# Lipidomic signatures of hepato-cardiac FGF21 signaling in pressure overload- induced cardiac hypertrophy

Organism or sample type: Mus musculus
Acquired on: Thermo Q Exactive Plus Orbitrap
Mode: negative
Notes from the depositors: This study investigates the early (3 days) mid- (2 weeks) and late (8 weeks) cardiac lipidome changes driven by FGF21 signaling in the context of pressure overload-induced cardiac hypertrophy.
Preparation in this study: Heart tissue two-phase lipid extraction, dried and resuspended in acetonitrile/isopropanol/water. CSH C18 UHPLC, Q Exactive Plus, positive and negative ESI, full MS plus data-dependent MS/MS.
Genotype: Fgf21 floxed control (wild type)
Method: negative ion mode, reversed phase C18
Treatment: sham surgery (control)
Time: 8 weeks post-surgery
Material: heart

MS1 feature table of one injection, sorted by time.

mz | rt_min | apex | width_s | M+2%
181.0530 | 18.79 | 9.3e4 | 58 | -
1027.8677 | 18.79 | 7.3e4 | 70 | -
509.0244 | 18.79 | 6.7e4 | 33 | -
183.0088 | 18.79 | 6.5e4 | 17 | -
230.9877 | 18.79 | 6.1e4 | 8 | -
397.2271 | 18.80 | 1.1e5 | 68 | -
353.2010 | 18.81 | 2.2e5 | 70 | -
707.0538 | 18.81 | 6.6e4 | 3 | -
730.6201 | 18.83 | 1.6e5 | 19 | -
381.2324 | 18.83 | 1.0e5 | 35 | -
307.0026 | 18.83 | 6.6e4 | 20 | -
699.0669 | 18.83 | 6.1e4 | 12 | -
341.1963 | 18.84 | 1.4e5 | 74 | -
266.1515 | 18.84 | 1.3e5 | 54 | -
326.1843 | 18.84 | 1.3e5 | 58 | -
183.0080 | 18.84 | 7.2e4 | 15 | -
745.6113 | 18.85 | 4.9e5 | 80 | -
327.1807 | 18.85 | 2.7e5 | 75 | -
307.1954 | 18.85 | 8.3e4 | 58 | -
411.0947 | 18.85 | 6.6e4 | 51 | -
581.5270 | 18.86 | 9.3e4 | 23 | -
511.0402 | 18.86 | 7.5e4 | 28 | -
623.0543 | 18.86 | 6.1e4 | 90 | -
332.9984 | 18.87 | 6.3e4 | 15 | -
599.0352 | 18.88 | 6.2e4 | 11 | -
746.6140 | 18.89 | 1.9e5 | 8 | -
609.5582 | 18.90 | 9.0e4 | 25 | -
735.5827 | 18.90 | 6.8e4 | 26 | -
299.0159 | 18.92 | 7.7e4 | 5 | -
605.0639 | 18.92 | 6.1e4 | 8 | -
525.0193 | 18.93 | 6.3e4 | 37 | -
315.0280 | 18.93 | 6.2e4 | 16 | -
159.0844 | 18.95 | 1.0e5 | 106 | -
463.0228 | 18.95 | 9.1e4 | 22 | -
427.0415 | 18.95 | 7.1e4 | 38 | -
218.1293 | 18.96 | 1.3e5 | 40 | -
377.0079 | 18.96 | 7.0e4 | 4 | -
425.0261 | 18.96 | 7.0e4 | 7 | -
591.0479 | 18.96 | 6.9e4 | 186 | -
385.0115 | 18.96 | 6.6e4 | 7 | -
